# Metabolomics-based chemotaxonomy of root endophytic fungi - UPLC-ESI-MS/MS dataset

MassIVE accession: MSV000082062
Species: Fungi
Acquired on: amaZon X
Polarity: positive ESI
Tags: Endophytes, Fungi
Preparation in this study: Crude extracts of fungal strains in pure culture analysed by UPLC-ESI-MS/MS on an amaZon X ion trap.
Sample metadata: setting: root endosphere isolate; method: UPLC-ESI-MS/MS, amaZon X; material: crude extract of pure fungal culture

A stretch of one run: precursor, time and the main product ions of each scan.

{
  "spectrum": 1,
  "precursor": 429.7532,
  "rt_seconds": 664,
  "peaks": [[147.1905, 9], [197.0750, 82], [220.9519, 100], [222.9592, 47], [237.0281, 10], [305.1969, 9], [309.2358, 28], [309.3719, 12], [311.2704, 34], [312.1913, 21], [325.2526, 10], [335.1710, 11], [374.2300, 9], [381.2535, 13], [393.2315, 9], [410.2762, 15], [412.3758, 23], [413.2179, 23]]
}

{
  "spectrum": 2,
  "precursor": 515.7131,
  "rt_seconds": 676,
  "peaks": [[427.1312, 100], [428.1218, 26], [429.1313, 33]]
}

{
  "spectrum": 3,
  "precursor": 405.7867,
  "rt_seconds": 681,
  "peaks": [[177.1748, 7], [198.9789, 37], [200.0335, 5], [201.0029, 13], [213.0406, 7], [227.0184, 7], [239.0198, 6], [267.0312, 11], [281.1179, 4], [293.0876, 6], [321.1254, 5], [359.1170, 6], [361.1512, 9], [377.1656, 8], [379.1602, 7], [387.1437, 100], [388.1458, 24], [389.1313, 62]]
}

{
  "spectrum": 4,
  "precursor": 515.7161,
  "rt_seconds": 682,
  "peaks": [[414.7676, 5], [427.1409, 100], [428.1452, 23], [429.1600, 35], [497.3365, 2], [505.7851, 5], [506.4049, 2]]
}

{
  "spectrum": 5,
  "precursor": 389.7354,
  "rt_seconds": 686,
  "peaks": [[163.1327, 17], [177.1510, 51], [189.1690, 45], [191.1489, 12], [198.9969, 100], [201.0244, 50], [203.1663, 14], [225.0551, 10], [227.0029, 13], [241.0077, 17], [279.0354, 9], [281.0822, 11], [293.0216, 18], [295.0058, 12], [319.1351, 10], [333.0769, 11], [371.1320, 14], [372.2593, 32]]
}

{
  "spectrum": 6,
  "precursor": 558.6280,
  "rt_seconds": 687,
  "peaks": [[177.1447, 9], [221.0732, 18], [265.1260, 5], [315.0081, 5], [320.6670, 6], [342.7562, 4], [430.1193, 5], [445.1184, 7], [447.0653, 33], [448.0273, 6], [450.2620, 13], [450.7806, 4], [458.7347, 36], [459.2495, 8], [528.4053, 8], [549.4458, 13], [549.8065, 100], [550.2878, 35]]
}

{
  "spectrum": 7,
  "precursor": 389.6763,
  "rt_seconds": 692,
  "peaks": [[119.1193, 9], [149.1267, 7], [177.1447, 31], [189.1500, 29], [191.1196, 10], [199.0349, 100], [200.9785, 15], [213.0101, 10], [227.0097, 8], [241.0325, 8], [279.1011, 9], [293.0287, 16], [305.0601, 7], [307.1154, 8], [319.0674, 10], [333.0962, 11], [371.1428, 16], [372.2261, 13]]
}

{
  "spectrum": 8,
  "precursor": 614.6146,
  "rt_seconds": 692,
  "peaks": [[177.0656, 6], [221.1184, 7], [265.1364, 5], [271.1346, 6], [271.3326, 2], [309.1870, 6], [315.2510, 5], [327.1726, 4], [353.1335, 3], [371.2173, 4], [397.2137, 4], [415.2084, 84], [416.2010, 13], [509.3626, 5], [553.3534, 5], [554.4230, 2], [597.3424, 100], [598.3240, 23]]
}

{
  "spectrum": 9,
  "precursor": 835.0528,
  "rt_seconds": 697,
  "peaks": [[264.9637, 4], [271.1912, 10], [309.1782, 7], [311.2509, 4], [315.2262, 14], [397.2671, 5], [401.8776, 3], [441.2389, 4], [509.3526, 3], [547.1611, 4], [553.4698, 5], [635.2577, 20], [729.4141, 5], [773.4979, 4], [816.3724, 4], [816.7203, 5], [817.4830, 100], [818.4529, 38]]
}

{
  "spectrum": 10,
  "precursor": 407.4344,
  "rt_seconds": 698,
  "peaks": [[139.1234, 4], [177.2008, 6], [198.9809, 22], [200.0025, 7], [200.9990, 13], [213.0004, 5], [267.0871, 7], [269.1361, 5], [293.0605, 6], [321.1207, 12], [334.1104, 6], [361.1723, 5], [378.1166, 5], [379.1763, 6], [387.1534, 30], [388.1397, 35], [389.1378, 100], [390.1559, 26]]
}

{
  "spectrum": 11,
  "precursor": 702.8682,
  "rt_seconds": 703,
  "peaks": [[221.0944, 3], [265.1189, 4], [267.1696, 2], [271.1504, 4], [309.1281, 5], [314.8198, 3], [315.1884, 5], [316.0404, 3], [353.0765, 2], [397.1839, 3], [415.2462, 2], [503.2080, 20], [504.2849, 3], [553.4231, 2], [641.3360, 6], [642.3488, 2], [685.3928, 100], [686.3890, 20]]
}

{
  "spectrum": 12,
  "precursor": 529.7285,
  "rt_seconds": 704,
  "peaks": [[427.1421, 100], [428.1048, 24], [429.1564, 40]]
}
